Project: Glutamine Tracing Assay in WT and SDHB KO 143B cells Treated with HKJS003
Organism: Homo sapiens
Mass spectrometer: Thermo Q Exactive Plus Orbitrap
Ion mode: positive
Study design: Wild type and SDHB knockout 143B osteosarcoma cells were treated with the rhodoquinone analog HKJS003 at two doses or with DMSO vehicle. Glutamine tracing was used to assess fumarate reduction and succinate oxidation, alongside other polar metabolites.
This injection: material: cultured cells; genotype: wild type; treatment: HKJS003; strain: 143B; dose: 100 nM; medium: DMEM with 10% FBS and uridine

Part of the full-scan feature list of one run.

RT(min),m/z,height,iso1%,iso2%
11.60,84.056,3.6e4,-,-
11.60,216.123,3.2e4,-,-
11.60,183.169,2.9e4,-,-
11.60,242.993,2.8e4,-,-
11.62,373.032,1.3e5,-,-
11.62,367.062,5.5e4,-,-
11.62,130.164,5.3e4,-,-
11.62,118.091,4.5e4,-,-
11.62,200.201,3.2e4,-,-
11.62,167.093,3.2e4,-,-
11.62,150.027,3.0e4,-,-
11.62,141.066,2.8e4,-,-
11.64,132.077,1.5e5,-,-
11.64,167.082,3.0e4,-,-
11.64,109.065,2.9e4,-,-
11.67,372.035,4.6e5,-,-
11.67,185.129,2.0e5,20,-
11.67,394.017,1.3e5,-,-
11.67,189.135,7.1e4,-,-
11.67,248.237,3.3e4,-,-
11.67,198.149,2.8e4,-,-
11.67,167.013,2.4e4,-,-
11.69,300.984,4.7e4,-,-
11.72,378.049,3.4e5,-,-
11.72,410.021,1.0e5,-,-
11.72,400.031,9.5e4,-,-
11.72,183.110,7.4e4,-,-
11.72,133.080,3.8e4,-,-
11.72,421.016,3.2e4,-,-
11.72,147.078,3.0e4,-,-
11.72,170.154,2.9e4,-,-
11.74,404.008,1.3e5,-,-
11.74,352.999,5.3e4,-,-
11.74,205.118,4.3e4,-,-
11.74,205.086,4.2e4,-,-
11.74,272.222,3.3e4,-,-
11.74,255.232,3.2e4,-,-
11.74,435.979,3.2e4,-,-
11.77,409.024,1.8e5,-,-
11.77,130.154,5.4e4,-,-
11.77,118.082,5.0e4,-,-
11.77,272.186,3.3e4,-,-
11.77,127.123,3.0e4,-,-
11.79,336.087,5.9e4,-,-
11.79,431.006,4.6e4,-,-
11.79,131.156,3.7e4,-,-
11.79,196.126,3.0e4,-,-
11.79,152.100,3.0e4,-,-
11.81,192.102,3.8e4,-,-
11.81,440.996,3.6e4,-,-
11.81,75.103,3.3e4,-,-
11.81,200.128,3.1e4,-,-
11.81,142.098,3.0e4,-,-
11.81,74.118,3.0e4,-,-
11.81,313.176,2.8e4,-,-
11.84,357.250,1.2e5,-,-
11.84,152.071,5.6e4,-,-
11.84,130.164,5.3e4,-,-
11.84,118.091,4.9e4,-,-
11.84,377.229,3.2e4,-,-
11.84,161.096,2.8e4,-,-
11.84,239.164,2.8e4,-,-
11.84,267.195,2.7e4,-,-
11.84,150.078,2.7e4,-,-
11.84,222.149,2.5e4,-,-
11.86,405.010,1.7e5,-,-
11.86,598.068,1.3e5,-,-
11.86,603.025,6.9e4,-,-
11.86,91.055,5.9e4,-,-
11.86,625.006,4.1e4,-,-
11.86,526.989,4.0e4,-,-
11.86,205.004,4.0e4,-,-
11.86,143.118,3.9e4,-,-
11.86,186.197,3.7e4,-,-
11.86,198.113,3.3e4,-,-
11.86,167.013,2.7e4,-,-
11.86,570.458,2.5e4,-,-
11.89,523.998,1.1e5,-,-
11.89,626.100,8.9e4,-,-
11.89,524.995,5.9e4,-,-
11.89,422.036,5.6e4,-,-
11.89,581.042,3.2e4,-,-
11.89,200.013,3.1e4,-,-
11.89,107.086,3.1e4,-,-
11.89,212.106,2.6e4,-,-
11.91,259.022,2.7e4,-,-
11.91,108.057,2.6e4,-,-
11.93,234.185,3.7e4,-,-
11.93,103.006,2.7e4,-,-
11.93,204.008,2.5e4,-,-
11.96,184.133,3.5e4,-,-
11.96,213.639,3.3e4,-,-
11.96,89.073,2.9e4,-,-
11.96,333.300,2.8e4,-,-
11.96,152.036,2.5e4,-,-
11.98,132.077,1.6e5,-,-
11.98,135.060,3.2e4,-,-
11.98,214.180,2.8e4,-,-
12.01,236.957,6.0e4,-,-
12.01,91.055,5.8e4,-,-
